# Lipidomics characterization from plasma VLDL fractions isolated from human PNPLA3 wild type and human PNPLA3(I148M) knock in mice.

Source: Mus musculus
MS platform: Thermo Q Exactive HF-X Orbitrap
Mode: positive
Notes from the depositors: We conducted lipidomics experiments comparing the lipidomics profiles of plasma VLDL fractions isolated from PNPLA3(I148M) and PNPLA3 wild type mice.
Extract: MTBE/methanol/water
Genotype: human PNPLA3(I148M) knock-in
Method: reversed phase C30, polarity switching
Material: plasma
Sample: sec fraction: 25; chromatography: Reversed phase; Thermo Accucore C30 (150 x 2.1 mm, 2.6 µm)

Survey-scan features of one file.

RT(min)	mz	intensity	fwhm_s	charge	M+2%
11.69	329.193	1.6e5	298	-	-
11.70	227.150	4.1e5	344	-	-
11.70	393.339	1.5e5	28	-	-
11.73	254.125	2.0e5	160	-	-
11.73	237.096	1.8e5	91	-	-
11.73	297.122	1.7e5	173	-	-
11.73	508.582	1.4e5	9	-	-
11.75	878.576	1.7e5	5	1	-
11.78	239.187	6.9e5	364	-	-
11.78	209.101	5.6e5	215	-	-
11.78	283.224	1.8e5	340	-	-
11.81	355.282	4.8e5	211	-	-
11.82	794.571	3.5e5	15	1	-
11.85	808.572	4.0e5	8	-	-
11.85	231.120	1.5e5	179	-	-
11.86	241.202	2.5e5	293	-	-
11.89	267.181	2.7e5	286	-	-
11.89	227.187	1.9e5	132	-	-
11.89	204.160	1.4e5	297	-	-
11.89	577.568	1.4e5	102	-	-
11.92	267.218	1.7e5	84	-	-
11.94	251.150	2.9e5	374	-	-
11.94	328.254	2.6e5	134	-	-
11.94	393.321	2.0e5	124	-	-
11.95	362.151	3.2e5	380	-	-
11.97	570.548	3.8e5	7	1	-
11.97	830.575	2.1e5	7	-	-
11.98	847.604	5.7e5	7	1	-
12.01	279.254	3.6e5	292	-	-
12.01	744.702	2.7e5	9	-	-
12.01	669.621	2.1e5	10	-	-
12.03	744.674	7.5e5	14	-	-
12.03	731.688	4.1e5	16	1	-
12.03	241.166	2.8e5	328	-	-
12.03	244.166	1.6e5	250	-	-
12.03	308.243	1.6e5	124	-	-
12.03	338.218	1.5e5	124	-	-
12.04	508.582	4.4e5	5	-	-
12.04	771.695	3.5e5	10	1	-
12.04	787.710	2.1e5	11	-	-
12.04	229.155	2.0e5	241	-	-
12.04	224.950	2.0e5	6	-	-
12.05	709.692	7.1e5	18	-	-
12.05	771.573	5.6e5	21	-	-
12.05	647.648	2.8e5	10	-	-
12.05	563.534	1.8e5	64	-	-
12.05	679.636	1.6e5	6	-	-
12.05	265.239	1.6e5	106	-	-
12.07	814.715	4.3e5	22	-	-
12.07	725.689	2.8e5	4	-	-
12.07	722.590	2.6e5	4	-	-
12.07	243.109	1.9e5	209	-	-
12.08	798.721	4.3e5	25	-	-
12.08	800.726	3.0e5	23	-	-
12.08	445.367	2.4e5	79	-	-
12.08	855.742	1.8e5	9	-	-
12.10	829.054	4.6e5	8	-	-
12.10	437.361	2.2e5	6	-	-
12.11	806.684	6.4e5	13	-	-
12.11	896.541	4.7e5	9	-	-
12.11	423.263	4.6e5	10	-	-
12.11	317.157	2.6e5	14	-	-
12.11	663.640	2.2e5	10	-	-
12.11	301.488	2.1e5	6	-	-
12.11	248.135	2.0e5	20	-	-
12.11	260.135	1.7e5	17	-	-
12.13	367.325	3.9e5	263	-	-
12.13	684.612	3.2e5	27	-	-
12.13	205.145	2.7e5	166	-	-
12.14	806.456	6.4e5	10	-	-
12.14	754.723	3.7e5	17	-	-
12.14	443.335	2.3e5	68	-	-
12.14	230.124	2.2e5	84	-	-
12.16	825.543	6.1e5	7	2	-
12.16	224.947	5.8e5	19	-	-
12.16	890.523	3.1e5	10	-	-
12.16	498.400	3.0e5	136	-	-
12.16	547.400	2.9e5	4	-	-
12.16	799.725	2.6e5	21	-	-
12.16	204.117	2.4e5	25	-	-
12.17	683.609	7.6e5	29	-	-
12.17	844.527	6.0e5	10	1	-
12.17	755.678	5.5e5	17	1	-
12.17	850.606	5.3e5	7	1	-
12.17	704.661	4.4e5	23	-	-
12.17	749.724	3.6e5	13	-	-
12.17	571.462	3.4e5	8	-	-
12.17	776.698	3.4e5	6	-	-
12.17	304.249	2.9e5	219	-	-
12.17	839.791	2.8e5	4	-	-
12.17	686.593	2.7e5	17	-	-
12.17	231.094	1.9e5	263	-	-
12.19	753.720	7.5e5	19	-	-
12.19	785.687	3.7e5	5	-	-
12.19	411.351	3.3e5	10	-	-
12.19	333.300	3.1e5	7	-	-
12.20	831.563	4.3e5	10	-	-
12.20	494.476	3.3e5	16	-	-
12.20	227.176	3.0e5	38	-	-
12.20	221.140	2.8e5	21	-	-
12.20	423.345	2.5e5	19	-	-
12.20	265.239	1.9e5	6	-	-
12.21	281.197	3.9e5	35	-	-
12.21	213.196	2.8e5	305	-	-
12.21	875.757	2.7e5	38	-	-
12.21	350.267	2.6e5	20	-	-
12.21	277.239	2.4e5	234	-	-
12.21	374.303	2.4e5	15	-	-
12.23	408.309	7.7e5	23	-	-
12.23	241.166	3.1e5	22	-	-
12.23	708.646	2.8e5	10	-	-
12.23	750.725	2.8e5	17	-	-
12.23	806.978	2.7e5	6	-	-
12.23	301.488	2.6e5	10	-	-
12.24	776.579	4.3e5	17	-	-
12.24	336.311	3.9e5	382	-	-
12.24	253.141	3.7e5	33	-	-
12.24	360.324	3.6e5	11	-	-
12.24	367.170	3.3e5	9	-	-
12.24	686.663	3.1e5	5	-	-
12.24	663.641	3.1e5	10	-	-
12.24	276.119	2.4e5	31	-	-
12.24	213.110	2.0e5	20	-	-
12.26	353.154	5.9e5	17	-	-
12.26	681.580	5.1e5	12	-	-
12.26	251.186	4.5e5	10	-	-
12.26	209.140	4.5e5	323	-	-
12.26	208.142	4.1e5	12	-	-
12.26	793.594	3.7e5	10	-	-
12.26	700.637	3.7e5	26	-	-
12.26	392.314	3.7e5	33	-	-
12.26	381.149	3.7e5	14	-	-
12.26	577.567	3.1e5	17	-	-
12.26	208.393	3.0e5	9	-	-
12.26	746.562	2.9e5	29	-	-
12.26	791.690	2.7e5	14	-	-
12.26	272.155	2.7e5	14	-	-
12.26	208.398	2.7e5	9	-	-
12.26	861.768	2.5e5	9	-	-
12.26	815.717	2.5e5	33	-	-
12.26	388.801	2.2e5	7	-	-
12.26	430.364	2.2e5	17	-	-
12.26	276.107	2.2e5	20	-	-
12.27	211.192	5.3e5	10	-	-
12.27	283.080	5.2e5	14	-	-
12.27	791.583	4.1e5	8	-	-
12.27	279.218	3.8e5	38	-	-
12.27	268.102	3.6e5	10	-	-
12.27	406.329	3.0e5	29	-	-
12.27	230.248	3.0e5	34	-	-
12.27	319.173	2.8e5	24	-	-
12.27	337.160	2.4e5	11	-	-
12.27	720.637	2.4e5	10	-	-
12.27	243.145	2.3e5	316	-	-
12.27	213.087	2.2e5	26	-	-
12.29	223.070	6.0e5	13	-	-
12.29	303.118	5.9e5	22	-	-
12.29	371.358	5.7e5	9	-	-
12.29	265.091	5.4e5	11	-	-
12.29	429.373	3.4e5	15	-	-
12.29	336.326	3.4e5	17	-	-
12.29	275.123	3.2e5	20	-	-
12.29	256.175	3.1e5	28	-	-
12.29	285.167	3.1e5	44	-	-
12.29	323.145	2.9e5	15	-	-
12.29	331.113	2.8e5	11	-	-
12.29	546.285	2.3e5	5	-	-
12.29	613.520	2.1e5	6	-	-
12.30	251.111	6.3e5	13	-	-
12.30	890.576	6.1e5	6	-	-
12.30	279.106	6.0e5	10	-	-
12.30	208.119	5.7e5	22	-	-
12.30	395.351	4.8e5	18	-	-
12.30	281.122	4.2e5	11	-	-
12.30	299.183	4.0e5	25	-	-
12.30	477.478	3.9e5	31	-	-
12.30	376.319	3.3e5	21	-	-
12.30	325.161	3.3e5	19	-	-
12.30	293.233	3.3e5	249	-	-
12.30	282.117	3.0e5	14	-	-
12.30	354.337	3.0e5	22	-	-
12.30	736.636	3.0e5	9	-	-
12.30	341.193	2.9e5	16	-	-
12.30	236.187	2.9e5	164	-	-
12.30	339.177	2.6e5	13	-	-
12.30	266.173	2.5e5	13	-	-
12.30	237.134	2.2e5	4	-	-
12.30	257.160	2.1e5	3	-	-
12.30	726.692	1.8e5	13	-	-
12.32	261.066	5.6e5	7	-	-
12.32	339.139	4.8e5	13	-	-
12.32	253.127	4.4e5	15	-	-
12.32	549.536	4.0e5	35	1	-
12.32	231.145	3.6e5	27	-	-
12.32	763.536	2.8e5	6	-	-
12.32	344.228	2.8e5	6	-	-
12.32	207.160	2.7e5	334	-	-
12.32	364.342	2.5e5	31	-	-
12.32	271.227	2.2e5	28	-	-
12.32	497.425	1.9e5	10	-	-
